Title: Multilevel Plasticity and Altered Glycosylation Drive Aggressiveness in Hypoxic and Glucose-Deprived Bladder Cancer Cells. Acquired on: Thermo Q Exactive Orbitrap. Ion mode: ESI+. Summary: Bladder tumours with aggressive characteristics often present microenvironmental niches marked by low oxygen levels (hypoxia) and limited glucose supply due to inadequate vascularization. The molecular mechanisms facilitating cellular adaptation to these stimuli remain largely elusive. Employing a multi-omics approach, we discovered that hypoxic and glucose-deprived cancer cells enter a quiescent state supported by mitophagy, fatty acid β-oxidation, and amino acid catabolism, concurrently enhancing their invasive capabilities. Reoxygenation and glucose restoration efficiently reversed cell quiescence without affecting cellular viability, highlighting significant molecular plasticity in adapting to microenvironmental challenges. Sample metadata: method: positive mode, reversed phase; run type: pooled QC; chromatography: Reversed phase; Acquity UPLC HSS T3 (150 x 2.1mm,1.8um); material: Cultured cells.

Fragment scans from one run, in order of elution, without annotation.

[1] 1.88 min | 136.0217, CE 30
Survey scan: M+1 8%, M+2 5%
<mz_array>109.0111 136.0218</mz_array>
<intensity_array>0.02 1.00</intensity_array>

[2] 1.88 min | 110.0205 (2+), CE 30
<mz_array>72.9379 77.5011 77.9996 86.5063 87.0048 87.5066 96.0100 112.9673 113.9641 131.9745</mz_array>
<intensity_array>0.05 0.03 0.21 0.11 1.00 0.06 0.04 0.08 0.64 0.18</intensity_array>

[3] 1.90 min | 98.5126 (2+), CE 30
<mz_array>56.9657 71.9411 72.9380 74.9985 77.9996 79.0552 81.0707 86.5063 87.0048 87.5062 96.0099 108.9589 112.9673 113.9642 131.9745</mz_array>
<intensity_array>0.11 0.05 0.21 0.06 0.20 0.06 0.21 0.07 0.88 0.06 0.04 0.05 0.12 1.00 0.17</intensity_array>

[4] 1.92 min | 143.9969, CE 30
<mz_array>60.9874 78.9977 84.9604 102.0136 120.0240</mz_array>
<intensity_array>0.17 0.08 1.00 0.11 0.32</intensity_array>

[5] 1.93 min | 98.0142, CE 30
<mz_array>56.9657 65.9931 71.9411 72.9379 74.9984 77.9995 86.0076 87.0047 96.0100</mz_array>
<intensity_array>0.15 0.04 0.06 0.23 0.11 0.23 0.04 1.00 0.03</intensity_array>

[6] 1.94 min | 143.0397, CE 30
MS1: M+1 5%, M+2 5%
<mz_array>60.9874 78.9978 84.9605 97.0082 102.0136 120.0240</mz_array>
<intensity_array>0.52 0.21 0.41 0.07 0.53 1.00</intensity_array>

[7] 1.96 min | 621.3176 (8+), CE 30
<mz_array>585.2509 618.9406 619.0694 619.1954 619.3148 655.5425 655.7449 655.9470 656.1521 656.5512 656.7479 657.9379 661.3475 661.5396 661.7439 688.9211 692.6315 693.0722 694.9290 695.0687 778.3801 789.4027</mz_array>
<intensity_array>0.31 0.42 0.37 0.46 0.28 0.31 1.00 0.43 0.31 0.28 0.15 0.17 0.16 0.17 0.31 0.16 0.15 0.14 0.39 0.24 0.15 0.15</intensity_array>

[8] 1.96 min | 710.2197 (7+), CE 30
<mz_array>655.7479 656.1485 657.7395 661.1430 661.3456 661.5453 707.2181 707.3602 707.5033 707.6438 710.2167 807.5779 807.7452 810.4123 810.5798 810.7476 810.9131 811.0800 811.2476 830.9007 831.4011 870.2485</mz_array>
<intensity_array>0.44 0.27 0.26 0.24 0.61 0.25 0.56 0.49 0.90 0.36 1.00 0.23 0.27 0.53 0.52 0.93 0.47 0.50 0.24 0.23 0.32 0.21</intensity_array>

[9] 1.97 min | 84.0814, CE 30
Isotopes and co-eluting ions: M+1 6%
<mz_array>56.9658 57.8250 60.5208 70.5993 71.9528 72.0288 72.5306 81.1266</mz_array>
<intensity_array>0.25 0.12 0.15 0.14 0.65 1.00 0.15 0.13</intensity_array>

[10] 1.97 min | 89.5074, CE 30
<mz_array>56.9657 72.0452 72.9381 73.0486 87.0047</mz_array>
<intensity_array>0.08 1.00 0.05 0.04 0.05</intensity_array>

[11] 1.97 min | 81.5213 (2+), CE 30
<mz_array>52.5183 53.0395 56.9657 57.5880 59.5220 62.8864 63.0073 65.9944 67.5107 71.0300 76.5159 79.0551 113.5849 119.6527 141.6192</mz_array>
<intensity_array>0.05 0.08 0.81 0.07 0.12 0.05 0.31 0.87 0.10 0.30 0.11 1.00 0.06 0.07 0.06</intensity_array>

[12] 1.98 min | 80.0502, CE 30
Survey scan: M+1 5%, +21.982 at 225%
<mz_array>53.0030 53.0394 56.9656 61.0115 62.0149 62.0193 63.0074 63.9986 64.9980 65.0018 65.9943 80.0503</mz_array>
<intensity_array>0.01 0.03 0.02 0.05 0.01 0.02 0.01 0.18 0.01 0.01 0.03 1.00</intensity_array>

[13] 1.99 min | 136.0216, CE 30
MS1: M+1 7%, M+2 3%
<mz_array>109.0114 136.0218</mz_array>
<intensity_array>0.02 1.00</intensity_array>

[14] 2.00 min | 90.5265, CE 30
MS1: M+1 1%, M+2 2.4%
<mz_array>56.9657 70.0134 73.0486 79.0186 88.0240</mz_array>
<intensity_array>1.00 0.04 0.05 0.13 0.05</intensity_array>

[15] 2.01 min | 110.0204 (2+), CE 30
<mz_array>72.9379 77.9995 86.5062 87.0047 87.5062 96.0099 112.9671 113.9640 131.9744</mz_array>
<intensity_array>0.05 0.23 0.09 1.00 0.05 0.04 0.08 0.68 0.16</intensity_array>

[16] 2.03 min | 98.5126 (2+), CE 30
<mz_array>56.9657 71.9411 72.9379 74.9984 77.9995 79.0549 81.0707 86.5062 87.0047 87.5058 96.0098 108.9588 112.9673 113.9641 131.9745</mz_array>
<intensity_array>0.13 0.06 0.21 0.07 0.22 0.05 0.19 0.11 0.88 0.04 0.04 0.06 0.13 1.00 0.19</intensity_array>

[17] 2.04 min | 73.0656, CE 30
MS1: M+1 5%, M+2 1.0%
<mz_array>51.2209 53.0031 55.0187 55.0551 57.1828 58.0422 73.0656</mz_array>
<intensity_array>0.02 0.04 0.02 0.13 0.02 0.03 1.00</intensity_array>

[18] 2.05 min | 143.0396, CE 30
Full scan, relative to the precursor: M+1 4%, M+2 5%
<mz_array>60.9873 78.9978 84.9604 97.0082 102.0135 120.0239</mz_array>
<intensity_array>0.48 0.16 0.30 0.06 0.53 1.00</intensity_array>

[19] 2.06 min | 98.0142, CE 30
<mz_array>56.9658 71.9410 72.9380 74.9985 77.9995 86.0075 87.0048 90.9485 96.0100</mz_array>
<intensity_array>0.11 0.06 0.26 0.10 0.26 0.04 1.00 0.03 0.04</intensity_array>

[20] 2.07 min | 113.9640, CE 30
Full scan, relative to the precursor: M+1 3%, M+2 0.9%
<mz_array>69.0707 71.0299 72.9379 79.0550 113.9642</mz_array>
<intensity_array>0.03 0.06 1.00 0.08 0.07</intensity_array>

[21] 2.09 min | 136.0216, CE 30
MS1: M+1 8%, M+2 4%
<mz_array>109.0115 136.0218</mz_array>
<intensity_array>0.02 1.00</intensity_array>

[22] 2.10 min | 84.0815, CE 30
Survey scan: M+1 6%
<mz_array>55.0552 56.9656 71.9527 72.0287</mz_array>
<intensity_array>0.17 0.30 0.37 1.00</intensity_array>

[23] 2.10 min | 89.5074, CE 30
<mz_array>56.9657 72.0452 72.0815 72.9379 73.0485 87.0047</mz_array>
<intensity_array>0.07 1.00 0.05 0.05 0.04 0.06</intensity_array>

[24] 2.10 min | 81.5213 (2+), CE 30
<mz_array>52.4686 53.0395 56.9657 59.5219 63.0073 64.4396 65.9944 67.5107 71.0300 72.6073 77.7882 78.3459 79.0550 102.0348 109.0682 118.7696</mz_array>
<intensity_array>0.04 0.11 0.90 0.10 0.27 0.04 0.98 0.09 0.30 0.04 0.04 0.05 1.00 0.05 0.05 0.05</intensity_array>

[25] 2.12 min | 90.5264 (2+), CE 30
<mz_array>56.9657 58.5056 67.5107 70.0135 72.0815 73.0486 76.5159 79.0186 88.0237</mz_array>
<intensity_array>1.00 0.10 0.13 0.05 0.06 0.07 0.06 0.11 0.04</intensity_array>

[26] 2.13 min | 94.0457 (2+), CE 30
<mz_array>58.9987 59.5221 62.0247 71.0299 71.5304 72.0284 80.0351 82.0146 100.0248</mz_array>
<intensity_array>0.03 0.07 0.13 1.00 0.15 0.04 0.09 0.06 0.05</intensity_array>

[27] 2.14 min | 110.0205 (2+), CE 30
<mz_array>72.9379 77.5011 77.9995 86.5062 87.0047 87.5064 96.0100 112.9671 113.9640 131.9744</mz_array>
<intensity_array>0.05 0.04 0.26 0.11 1.00 0.07 0.04 0.09 0.69 0.17</intensity_array>

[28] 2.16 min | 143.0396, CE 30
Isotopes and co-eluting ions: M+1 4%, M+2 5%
<mz_array>60.9874 78.9979 84.9604 97.0083 102.0135 120.0239</mz_array>
<intensity_array>0.55 0.19 0.28 0.05 0.55 1.00</intensity_array>

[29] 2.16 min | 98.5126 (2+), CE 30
<mz_array>56.9657 71.9410 72.9379 74.9984 77.9995 79.0550 81.0707 86.5063 87.0047 87.5059 96.0099 108.9588 112.9673 113.9641 131.9746</mz_array>
<intensity_array>0.13 0.05 0.20 0.05 0.22 0.05 0.19 0.08 0.87 0.04 0.03 0.06 0.10 1.00 0.18</intensity_array>

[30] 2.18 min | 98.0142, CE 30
<mz_array>56.9657 65.9932 71.9410 72.9379 74.9984 77.9995 87.0047 96.0098</mz_array>
<intensity_array>0.15 0.03 0.06 0.25 0.11 0.23 1.00 0.04</intensity_array>

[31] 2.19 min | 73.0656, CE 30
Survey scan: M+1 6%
<mz_array>52.8505 53.0032 53.1706 55.0552 62.6680 64.7631 73.0656</mz_array>
<intensity_array>0.02 0.02 0.02 0.11 0.02 0.02 1.00</intensity_array>

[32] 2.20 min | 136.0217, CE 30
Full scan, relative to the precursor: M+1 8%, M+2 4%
<mz_array>109.0110 136.0217</mz_array>
<intensity_array>0.01 1.00</intensity_array>

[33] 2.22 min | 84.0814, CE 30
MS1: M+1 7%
<mz_array>56.9656 71.9527 72.0288</mz_array>
<intensity_array>0.27 0.43 1.00</intensity_array>

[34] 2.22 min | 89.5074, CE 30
<mz_array>56.9657 72.0452 72.0816 72.9380 73.0486 87.0048</mz_array>
<intensity_array>0.06 1.00 0.04 0.06 0.04 0.04</intensity_array>

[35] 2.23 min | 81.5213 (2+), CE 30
<mz_array>53.0394 56.9657 57.4095 58.5054 60.9585 63.0072 64.0149 65.9944 67.5107 71.0300 79.0551 152.3238 162.5098</mz_array>
<intensity_array>0.09 1.00 0.03 0.08 0.04 0.24 0.05 0.93 0.06 0.41 0.79 0.04 0.06</intensity_array>

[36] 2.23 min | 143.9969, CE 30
<mz_array>60.9874 78.9978 84.9604 97.0082 102.0136 120.0240 121.0276 122.0192</mz_array>
<intensity_array>0.24 0.08 1.00 0.06 0.17 0.41 0.05 0.04</intensity_array>

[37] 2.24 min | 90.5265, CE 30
<mz_array>56.9657 72.0817 73.0486 79.0188</mz_array>
<intensity_array>1.00 0.06 0.06 0.12</intensity_array>

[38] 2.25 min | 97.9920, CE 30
<mz_array>56.9657 71.9411 72.9379 74.9983 77.9995 86.0071 87.0047 96.0102</mz_array>
<intensity_array>0.15 0.05 0.24 0.10 0.22 0.06 1.00 0.04</intensity_array>

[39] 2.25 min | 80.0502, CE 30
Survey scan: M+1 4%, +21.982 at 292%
<mz_array>53.0031 53.0394 56.9657 61.0115 62.0148 62.0193 63.9986 64.9979 65.0020 65.9943 80.0502</mz_array>
<intensity_array>0.01 0.02 0.01 0.05 0.02 0.01 0.19 0.02 0.02 0.02 1.00</intensity_array>

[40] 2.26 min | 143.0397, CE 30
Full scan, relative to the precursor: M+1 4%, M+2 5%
<mz_array>60.9874 78.9978 84.9604 97.0082 102.0136 120.0240</mz_array>
<intensity_array>0.55 0.18 0.31 0.06 0.54 1.00</intensity_array>

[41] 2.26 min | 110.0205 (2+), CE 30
<mz_array>72.9379 77.9995 86.5063 87.0047 87.5063 96.0099 112.9672 113.9641 131.9745</mz_array>
<intensity_array>0.06 0.25 0.10 1.00 0.06 0.04 0.09 0.71 0.17</intensity_array>

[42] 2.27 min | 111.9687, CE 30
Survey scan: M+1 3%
<mz_array>55.0299 56.9657 67.0552 69.0708 70.0134 70.9426 71.9411 79.0187 88.0048 88.0237 89.0025 93.0710 98.8685</mz_array>
<intensity_array>0.04 0.39 0.03 0.32 0.09 1.00 0.99 0.38 0.19 0.08 0.18 0.04 0.03</intensity_array>

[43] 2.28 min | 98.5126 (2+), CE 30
<mz_array>56.9657 71.9411 72.9379 74.9984 77.9996 79.0550 81.0706 86.5063 87.0047 87.5062 96.0099 108.9587 112.9672 113.9641 114.9659 131.9744</mz_array>
<intensity_array>0.12 0.04 0.21 0.06 0.18 0.07 0.16 0.09 0.79 0.05 0.04 0.06 0.13 1.00 0.04 0.18</intensity_array>

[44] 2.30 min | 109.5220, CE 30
<mz_array>72.9379 74.9983 77.9995 86.0072 87.0047 96.0099</mz_array>
<intensity_array>0.05 0.03 0.26 0.04 1.00 0.03</intensity_array>

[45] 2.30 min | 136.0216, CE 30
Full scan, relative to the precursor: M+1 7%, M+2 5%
<mz_array>109.0112 136.0217</mz_array>
<intensity_array>0.01 1.00</intensity_array>

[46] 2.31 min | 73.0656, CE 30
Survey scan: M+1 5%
<mz_array>50.2174 50.6226 53.0031 54.0198 55.0551 58.0422 58.3290 64.6732 69.9237 73.0656</mz_array>
<intensity_array>0.02 0.02 0.04 0.02 0.09 0.02 0.02 0.02 0.02 1.00</intensity_array>

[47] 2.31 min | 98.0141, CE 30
<mz_array>56.9657 71.9411 72.9379 74.9985 77.9995 86.0074 87.0047</mz_array>
<intensity_array>0.16 0.06 0.22 0.10 0.24 0.05 1.00</intensity_array>

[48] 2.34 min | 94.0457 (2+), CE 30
<mz_array>59.5220 62.0247 71.0299 71.5304 72.0287 80.0351 82.0146 100.0250</mz_array>
<intensity_array>0.09 0.13 1.00 0.13 0.05 0.11 0.06 0.05</intensity_array>

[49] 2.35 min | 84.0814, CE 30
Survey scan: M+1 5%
<mz_array>56.9657 71.9527 72.0287 78.0823 84.0816</mz_array>
<intensity_array>0.28 0.65 1.00 0.14 0.18</intensity_array>

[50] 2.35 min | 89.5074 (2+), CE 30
<mz_array>56.9657 72.0452 72.0817 72.9379 73.0485 87.0048 113.9641</mz_array>
<intensity_array>0.08 1.00 0.04 0.05 0.06 0.05 0.15</intensity_array>

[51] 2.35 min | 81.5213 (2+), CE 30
<mz_array>51.0022 52.8643 53.0032 53.0395 56.9657 58.5055 62.0248 63.0073 65.9944 67.5107 71.0300 71.7958 79.0549 105.0316 132.1472</mz_array>
<intensity_array>0.04 0.04 0.04 0.06 1.00 0.04 0.05 0.24 0.68 0.11 0.38 0.05 0.56 0.06 0.05</intensity_array>

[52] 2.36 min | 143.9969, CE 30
<mz_array>60.9873 78.9979 84.9604 97.0083 102.0136 102.9710 103.9562 120.0240 121.0275 121.9667</mz_array>
<intensity_array>0.21 0.09 1.00 0.04 0.15 0.03 0.04 0.43 0.04 0.04</intensity_array>

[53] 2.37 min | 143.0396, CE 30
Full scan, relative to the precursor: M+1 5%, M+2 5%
<mz_array>60.9874 78.9978 84.9604 97.0083 102.0136 120.0240</mz_array>
<intensity_array>0.53 0.18 0.30 0.06 0.56 1.00</intensity_array>

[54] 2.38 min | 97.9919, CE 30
<mz_array>56.9657 65.9931 71.9412 72.9379 74.9984 77.9995 86.0073 87.0048 96.0099</mz_array>
<intensity_array>0.15 0.03 0.05 0.21 0.11 0.24 0.04 1.00 0.03</intensity_array>

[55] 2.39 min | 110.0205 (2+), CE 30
<mz_array>72.9379 74.9984 77.5010 77.9995 86.5063 87.0047 87.5063 96.0099 112.9672 113.9641 131.9744</mz_array>
<intensity_array>0.06 0.03 0.03 0.26 0.11 1.00 0.07 0.04 0.10 0.76 0.17</intensity_array>

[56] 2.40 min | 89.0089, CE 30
<mz_array>72.0452 72.9380 87.0047</mz_array>
<intensity_array>1.00 0.05 0.05</intensity_array>

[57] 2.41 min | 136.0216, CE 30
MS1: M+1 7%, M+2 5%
<mz_array>109.0110 136.0217</mz_array>
<intensity_array>0.01 1.00</intensity_array>

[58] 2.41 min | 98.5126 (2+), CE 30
<mz_array>56.9657 71.9410 72.9380 74.9985 77.9995 79.0551 81.0706 86.5064 87.0047 87.5061 96.0100 108.9587 112.9672 113.9641 131.9745</mz_array>
<intensity_array>0.13 0.04 0.20 0.06 0.14 0.05 0.17 0.08 0.81 0.04 0.03 0.08 0.10 1.00 0.18</intensity_array>

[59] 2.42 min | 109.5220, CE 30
<mz_array>72.9379 74.9984 77.9995 86.0071 87.0047 96.0100</mz_array>
<intensity_array>0.06 0.03 0.25 0.04 1.00 0.05</intensity_array>

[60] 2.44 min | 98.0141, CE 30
<mz_array>56.9657 71.9411 72.9379 74.9984 77.9995 86.0072 87.0047</mz_array>
<intensity_array>0.15 0.06 0.24 0.10 0.25 0.04 1.00</intensity_array>

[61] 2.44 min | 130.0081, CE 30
<mz_array>57.0709 60.9873 70.9426 71.9301 71.9410 72.9380 74.0972 77.9995 78.9978 86.0070 87.0047 88.0765 88.9532 89.9405 96.0100 97.0082 111.9687 112.9672 113.9641 120.0239</mz_array>
<intensity_array>0.07 0.05 0.08 0.10 0.11 0.08 0.04 0.19 0.17 0.03 1.00 0.08 0.08 0.16 0.03 0.16 0.05 0.14 0.48 0.06</intensity_array>

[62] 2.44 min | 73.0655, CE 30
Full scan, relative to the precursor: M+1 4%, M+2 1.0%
<mz_array>53.5377 55.0552 56.0657 71.0307 73.0657</mz_array>
<intensity_array>0.02 0.20 0.02 0.02 1.00</intensity_array>

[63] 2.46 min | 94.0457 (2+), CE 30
<mz_array>59.5220 62.0246 71.0299 71.5303 72.0287 80.0351 82.0144 100.0248</mz_array>
<intensity_array>0.09 0.11 1.00 0.15 0.05 0.10 0.06 0.05</intensity_array>
